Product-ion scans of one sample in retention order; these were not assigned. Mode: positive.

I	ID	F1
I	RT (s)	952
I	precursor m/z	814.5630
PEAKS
814.5735,100%
662.2324,24%
783.8353,20%
509.0332,14%
558.9183,12%
563.3163,12%
731.2565,11%
283.0037,11%
388.0823,11%
503.0354,10%
355.0805,9%
346.9986,9%
526.1222,9%
772.5137,9%
//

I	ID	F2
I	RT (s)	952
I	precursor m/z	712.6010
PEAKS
600.1780,100%
710.4254,39%
653.4912,31%
575.4037,30%
370.2628,29%
599.3184,27%
260.9300,26%
654.2570,26%
235.1785,25%
235.2141,25%
533.2810,25%
187.2424,24%
269.0609,24%
507.4387,24%
672.5705,24%
574.4233,23%
678.4351,23%
248.1682,21%
355.0483,21%
526.9296,21%
543.2701,21%
625.5825,21%
//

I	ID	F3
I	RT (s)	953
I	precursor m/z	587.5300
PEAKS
262.1505,100%
300.1830,88%
579.5885,85%
139.1056,81%
266.0113,77%
377.0403,77%
274.1271,73%
299.0371,69%
//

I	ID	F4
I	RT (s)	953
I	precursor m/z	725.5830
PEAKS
685.4384,100%
686.4473,8%
165.1332,5%
563.3831,4%
429.2761,4%
621.4208,3%
579.9819,3%
602.4197,3%
369.3795,3%
394.2775,3%
408.2517,3%
486.8033,3%
548.9984,2%
696.9633,2%
685.5983,2%
207.9189,2%
279.1190,2%
467.1023,2%
//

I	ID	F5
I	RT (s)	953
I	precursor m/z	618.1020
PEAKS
283.2596,100%
283.2752,48%
255.2344,21%
269.2448,21%
353.1250,19%
255.2247,16%
451.1099,12%
468.0362,10%
197.2266,9%
336.3550,9%
119.9136,9%
256.2386,8%
291.2457,8%
580.2197,8%
284.2653,7%
419.1842,7%
618.0994,7%
//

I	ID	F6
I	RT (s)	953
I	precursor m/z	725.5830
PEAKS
685.4370,100%
685.4581,31%
725.5801,20%
686.9266,4%
467.3210,4%
363.0761,3%
650.9503,3%
454.3629,3%
355.0727,3%
390.0738,3%
435.9210,2%
315.1460,2%
479.2540,2%
564.7869,2%
602.4081,2%
686.4221,2%
243.9308,2%
686.4466,2%
285.1766,2%
569.4537,2%
//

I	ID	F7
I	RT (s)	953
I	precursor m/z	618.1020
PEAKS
283.2692,100%
255.2303,43%
283.2545,36%
618.1040,22%
284.2590,21%
544.2948,18%
311.3041,14%
281.0707,14%
284.2744,13%
199.1725,12%
250.9111,12%
446.1650,11%
241.2170,10%
536.9713,10%
555.3925,10%
//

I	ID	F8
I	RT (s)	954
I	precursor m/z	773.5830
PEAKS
773.5746,100%
371.0975,52%
265.1608,52%
355.0752,49%
445.1187,49%
689.5677,49%
713.6531,49%
371.1136,44%
538.9659,38%
732.3723,36%
718.3447,32%
193.0859,29%
426.1525,29%
711.6344,27%
665.9180,26%
495.1244,25%
561.2900,25%
637.5686,25%
223.0643,23%
211.0493,22%
281.0525,22%
305.1917,22%
429.0689,22%
429.0945,22%
//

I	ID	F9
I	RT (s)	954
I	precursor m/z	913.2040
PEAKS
669.0239,100%
648.4833,79%
828.9202,50%
492.9481,47%
605.4784,47%
//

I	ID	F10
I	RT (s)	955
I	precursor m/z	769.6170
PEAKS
769.6210,100%
489.1002,12%
728.9240,7%
398.7732,4%
539.2423,4%
701.6489,4%
687.9630,4%
685.4658,4%
346.2329,4%
455.1591,3%
697.0341,3%
711.6463,3%
716.5757,3%
729.5751,3%
455.3297,3%
349.2050,3%
481.1453,3%
637.9966,3%
729.5052,3%
//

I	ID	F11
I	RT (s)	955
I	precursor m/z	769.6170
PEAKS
769.6169,100%
357.3387,12%
668.0177,10%
504.4219,7%
737.0121,7%
724.6218,7%
750.8474,7%
756.0309,6%
589.4344,6%
642.4304,6%
464.8944,6%
639.6212,6%
724.4764,6%
351.0284,6%
488.2831,6%
567.1210,5%
655.5646,5%
157.1066,5%
396.9055,5%
612.4248,5%
735.0732,5%
499.3739,4%
547.3407,4%
564.5494,4%
//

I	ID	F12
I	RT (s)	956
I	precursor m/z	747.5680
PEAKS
734.5872,100%
253.0405,73%
673.3158,61%
224.1474,53%
635.9087,53%
708.4084,45%
377.3188,39%
611.6376,37%
408.2920,35%
521.0380,35%
685.5662,35%
711.6086,35%
//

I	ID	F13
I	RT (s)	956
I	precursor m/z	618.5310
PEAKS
283.2634,100%
327.0974,67%
255.2256,38%
284.2666,27%
256.2309,21%
227.2113,16%
181.0471,15%
311.2950,13%
361.3342,12%
259.0156,11%
357.1459,11%
601.5004,11%
107.9643,11%
283.2198,10%
435.7485,10%
511.3321,10%
577.9677,10%
//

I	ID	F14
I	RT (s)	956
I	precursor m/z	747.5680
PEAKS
747.5735,100%
602.6222,8%
233.1720,7%
567.3912,6%
616.7894,6%
664.9970,5%
197.0808,5%
446.7865,4%
287.1235,4%
424.1590,4%
487.3158,4%
85.0973,4%
233.0425,4%
595.8608,4%
//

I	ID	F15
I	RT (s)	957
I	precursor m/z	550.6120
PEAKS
495.2886,100%
334.0682,57%
439.2107,34%
297.0778,26%
298.3473,25%
192.9481,24%
172.0781,23%
356.9430,23%
109.1047,22%
106.9645,19%
439.1992,18%
332.8685,17%
//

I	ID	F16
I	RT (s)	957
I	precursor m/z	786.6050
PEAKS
479.2007,100%
763.5283,67%
613.5977,39%
303.1539,36%
600.1473,36%
225.2555,34%
364.0916,34%
387.2443,33%
563.3825,33%
586.5644,31%
669.4323,31%
155.1819,30%
587.4503,30%
746.9901,30%
771.7520,30%
//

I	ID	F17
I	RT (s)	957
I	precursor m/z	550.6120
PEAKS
349.2215,100%
495.2760,92%
239.2400,76%
393.2248,60%
317.1533,52%
343.2293,50%
219.1141,48%
504.2528,44%
127.1433,40%
468.9448,36%
//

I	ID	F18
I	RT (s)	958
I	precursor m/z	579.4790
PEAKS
195.1113,100%
301.0874,100%
538.3282,84%
191.0473,70%
83.0844,65%
423.2751,60%
243.0562,49%
285.1294,44%
307.9560,44%
353.0092,44%
196.1284,42%
373.1537,42%
397.0756,42%
//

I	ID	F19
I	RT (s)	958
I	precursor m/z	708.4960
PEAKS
663.4567,100%
607.3867,44%
551.3195,23%
293.0099,17%
608.3956,15%
627.5911,13%
141.1668,10%
551.3365,10%
438.2857,9%
708.5045,8%
123.1232,7%
662.4388,6%
674.5041,6%
370.3773,5%
458.5276,5%
464.3825,5%
495.2609,5%
547.2731,5%
708.4908,5%
664.4439,5%
313.3664,4%
636.3026,4%
649.5696,4%
664.3333,4%
667.4660,4%
//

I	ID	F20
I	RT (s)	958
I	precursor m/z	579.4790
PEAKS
579.4798,100%
301.0803,28%
431.0334,17%
132.0201,13%
111.1199,12%
421.2156,12%
553.3214,11%
185.1137,10%
231.0935,9%
//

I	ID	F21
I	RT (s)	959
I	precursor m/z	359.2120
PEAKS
319.2199,100%
319.0592,88%
58.0638,65%
157.0495,58%
91.0544,48%
127.0423,48%
193.0911,46%
275.2291,44%
341.1741,42%
318.1277,40%
187.0059,37%
191.0650,37%
290.1596,35%
//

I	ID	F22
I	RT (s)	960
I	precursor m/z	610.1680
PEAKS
355.0691,100%
355.0837,32%
281.0533,15%
266.9984,12%
281.0418,9%
356.0643,9%
550.1451,8%
416.0485,7%
416.0342,6%
137.0635,6%
221.0850,6%
254.2346,5%
278.1121,5%
135.1235,5%
282.0498,4%
574.4825,3%
341.0154,3%
211.1336,3%
340.0451,3%
222.0805,3%
438.2234,3%
//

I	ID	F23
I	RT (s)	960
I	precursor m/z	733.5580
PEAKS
733.5684,100%
482.3400,22%
497.5961,10%
267.1804,10%
290.1487,9%
671.5849,9%
453.7960,9%
651.9669,9%
725.9999,9%
315.1392,8%
651.6192,7%
538.0054,7%
266.8539,6%
482.5202,6%
689.4977,6%
571.5438,6%
394.9882,5%
597.9636,5%
692.4724,5%
//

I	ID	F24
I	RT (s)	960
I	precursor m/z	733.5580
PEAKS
733.5668,100%
565.5414,15%
405.3131,11%
585.5690,8%
257.0436,7%
227.1336,6%
463.3287,6%
614.4625,6%
353.0554,5%
186.1228,5%
592.0527,5%
305.1749,4%
383.3135,4%
409.9970,4%
591.4971,4%
//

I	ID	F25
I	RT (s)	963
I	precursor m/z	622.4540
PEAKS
87.0479,100%
515.4800,40%
288.1221,37%
303.3096,35%
577.5442,35%
510.1053,33%
334.9523,30%
345.2323,29%
//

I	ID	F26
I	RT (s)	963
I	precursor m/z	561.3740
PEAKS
561.3730,100%
538.8105,60%
246.1197,52%
384.9536,42%
107.9686,38%
321.1400,37%
439.8018,37%
285.0362,35%
153.1606,32%
265.0724,31%
457.2590,31%
120.0092,29%
325.1249,29%
154.9594,28%
338.2003,28%
479.8178,28%
//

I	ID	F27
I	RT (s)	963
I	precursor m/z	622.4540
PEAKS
505.2131,100%
307.1499,50%
297.0157,48%
245.0762,45%
548.4404,45%
374.1979,43%
416.0761,43%
540.2034,43%
587.5693,43%
//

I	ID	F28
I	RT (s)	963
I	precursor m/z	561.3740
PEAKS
120.9862,100%
439.8026,85%
504.2339,70%
236.9820,67%
//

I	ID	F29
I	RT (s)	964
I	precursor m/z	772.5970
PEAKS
399.3053,100%
689.5233,64%
733.5660,61%
243.9362,55%
264.1462,55%
629.5251,55%
655.6216,55%
//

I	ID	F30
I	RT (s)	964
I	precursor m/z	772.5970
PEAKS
491.3727,100%
250.1446,74%
409.2701,65%
631.5085,57%
309.2184,50%
644.4243,50%
608.1038,46%
713.6600,46%
286.1868,43%
672.6019,43%
683.7500,43%
603.4473,41%
250.1276,41%
713.6365,39%
//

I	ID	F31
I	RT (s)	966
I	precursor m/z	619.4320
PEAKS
547.4454,100%
189.0601,82%
263.0966,80%
283.2671,75%
560.2778,67%
387.2738,60%
567.4581,55%
602.4998,53%
124.1180,50%
413.8949,50%
152.1452,45%
601.5978,45%
//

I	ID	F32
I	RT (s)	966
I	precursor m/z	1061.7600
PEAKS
1061.7626,100%
488.9543,14%
903.7809,11%
708.9591,9%
1005.2510,9%
250.9014,8%
769.5272,8%
718.0962,8%
1020.1998,8%
//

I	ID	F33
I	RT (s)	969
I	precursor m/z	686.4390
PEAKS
610.9276,100%
281.1711,74%
235.1642,72%
302.2011,46%
558.0571,46%
601.4573,46%
//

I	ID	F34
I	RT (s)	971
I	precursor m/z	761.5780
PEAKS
616.4548,100%
668.7815,63%
179.1487,44%
631.1272,36%
588.2868,32%
572.3685,31%
573.4684,30%
545.3309,26%
308.0098,25%
107.0436,23%
268.9550,23%
634.1366,21%
//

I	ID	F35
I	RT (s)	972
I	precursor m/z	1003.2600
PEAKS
1003.2473,100%
643.4878,1%
214.9945,1%
284.1265,1%
748.5049,1%
447.1196,1%
434.0801,1%
1000.6820,1%
//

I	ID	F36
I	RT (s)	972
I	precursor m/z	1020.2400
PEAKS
1020.2424,100%
669.9268,21%
929.1909,17%
670.1115,14%
651.9476,12%
245.1088,12%
970.6618,12%
112.0882,10%
//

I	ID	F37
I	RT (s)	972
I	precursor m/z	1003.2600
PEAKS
839.9278,100%
375.2841,77%
772.4991,70%
908.8088,69%
550.7425,64%
711.9225,52%
341.3457,50%
855.5493,47%
789.7112,45%
239.1749,42%
431.0858,37%
447.1196,37%
610.4515,31%
659.8644,31%
224.0645,30%
643.6141,30%
513.1780,28%
//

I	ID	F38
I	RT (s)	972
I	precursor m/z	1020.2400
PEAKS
311.0562,100%
896.0640,90%
884.3609,65%
397.9022,45%
393.0895,41%
423.2594,41%
696.2190,41%
372.9416,39%
816.7479,39%
484.9223,37%
//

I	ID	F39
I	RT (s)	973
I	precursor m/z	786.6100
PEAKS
381.0025,100%
353.0820,55%
704.9032,53%
447.3004,45%
727.4736,44%
455.3011,40%
405.3315,38%
781.7533,38%
124.0885,38%
309.1339,36%
351.2219,36%
651.5439,35%
768.5735,35%
771.8561,35%
124.0828,33%
149.0603,33%
226.9547,33%
231.1514,33%
252.1636,33%
661.1658,33%
674.1851,33%
//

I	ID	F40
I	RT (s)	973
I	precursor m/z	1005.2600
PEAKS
1005.2491,100%
773.3364,7%
666.2558,6%
546.6764,5%
483.1183,3%
920.6381,3%
991.6181,2%
968.5786,2%
427.7834,2%
767.0663,2%
945.7089,2%
339.1785,2%
620.5526,2%
493.4126,2%
733.8419,2%
729.0297,2%
921.9753,2%
961.2035,2%
//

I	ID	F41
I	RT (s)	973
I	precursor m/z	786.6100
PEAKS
786.6111,100%
282.9875,8%
216.9200,8%
266.2034,8%
745.4755,8%
639.9454,7%
232.9362,7%
230.1525,6%
626.6324,6%
624.9088,6%
747.5771,6%
294.9878,5%
515.0259,5%
650.7712,5%
313.9267,5%
495.4397,5%
99.0775,5%
389.2446,5%
438.2561,5%
723.4697,5%
250.1036,5%
545.3956,5%
563.3796,5%
//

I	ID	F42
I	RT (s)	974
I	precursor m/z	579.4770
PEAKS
301.0805,100%
302.0942,66%
469.3476,25%
298.1559,22%
215.0980,19%
533.2261,18%
245.0785,17%
423.7651,17%
505.3034,17%
197.9520,15%
245.0398,15%
305.1323,14%
345.2374,14%
523.1945,14%
562.5448,14%
283.0797,13%
517.2989,13%
//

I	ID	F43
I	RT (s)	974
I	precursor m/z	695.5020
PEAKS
203.0737,100%
412.4185,34%
//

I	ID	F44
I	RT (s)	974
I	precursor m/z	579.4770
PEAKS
549.0618,100%
535.7369,93%
327.3427,89%
498.9540,81%
301.0803,74%
498.9822,70%
214.0141,67%
365.1449,67%
//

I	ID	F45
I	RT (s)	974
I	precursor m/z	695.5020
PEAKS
175.9642,100%
184.9940,50%
325.0540,50%
463.0765,50%
615.6221,50%
410.9696,48%
654.9902,48%
//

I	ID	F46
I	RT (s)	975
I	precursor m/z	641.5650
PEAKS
194.0817,100%
460.9391,33%
347.1701,32%
461.3135,27%
396.9260,25%
439.0946,25%
//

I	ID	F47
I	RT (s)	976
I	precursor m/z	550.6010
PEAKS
335.2242,100%
114.0527,78%
123.1180,74%
139.9220,74%
196.1245,67%
197.1401,67%
296.0676,67%
//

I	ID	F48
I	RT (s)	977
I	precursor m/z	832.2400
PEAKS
355.0709,100%
221.0834,20%
281.0564,18%
832.2442,15%
356.0777,13%
429.0892,12%
430.0867,9%
221.0920,8%
444.1556,5%
356.0616,5%
341.0214,4%
504.1282,4%
660.4645,4%
281.0340,4%
222.0883,3%
282.0541,3%
486.9922,3%
207.0274,3%
283.0397,3%
342.0269,3%
543.8450,2%
309.0311,2%
606.8505,2%
207.0358,2%
661.4586,2%
610.0912,2%
805.4749,2%
//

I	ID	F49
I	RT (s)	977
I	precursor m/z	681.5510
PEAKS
117.0942,100%
193.1914,73%
203.0346,71%
639.6247,61%
437.8194,51%
203.0716,49%
338.0089,49%
376.1172,46%
625.3857,46%
260.9349,44%
//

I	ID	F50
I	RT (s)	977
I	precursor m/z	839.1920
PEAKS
839.1868,100%
301.2288,24%
359.0594,18%
756.9304,16%
583.9064,16%
429.2763,10%
699.9714,10%
660.8440,10%
710.1182,10%
127.1132,10%
569.8817,9%
509.5503,8%
632.4453,8%
638.6669,8%
804.6484,8%
375.8645,7%
423.9815,7%
525.4870,7%
661.9586,7%
679.4653,7%
812.4634,7%
//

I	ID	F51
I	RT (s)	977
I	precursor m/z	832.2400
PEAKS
355.0690,100%
221.0850,27%
832.2445,23%
281.0490,22%
429.0865,20%
430.0831,11%
503.1205,9%
416.0356,9%
504.1173,9%
222.0935,8%
356.0611,8%
503.1007,8%
812.2877,7%
396.9817,7%
221.0954,5%
207.0288,4%
295.1039,4%
282.0479,4%
282.0594,4%
645.5083,4%
222.0833,4%
415.0501,4%
780.1392,4%
401.1910,3%
578.1312,3%
430.1192,3%
357.0628,3%
283.0539,3%
//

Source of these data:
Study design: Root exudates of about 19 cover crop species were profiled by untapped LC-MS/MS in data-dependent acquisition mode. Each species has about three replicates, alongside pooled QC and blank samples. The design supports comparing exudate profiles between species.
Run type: blank
Project: CoverCrop RootExudates LCMS/MS DDA
Tags: cover crops
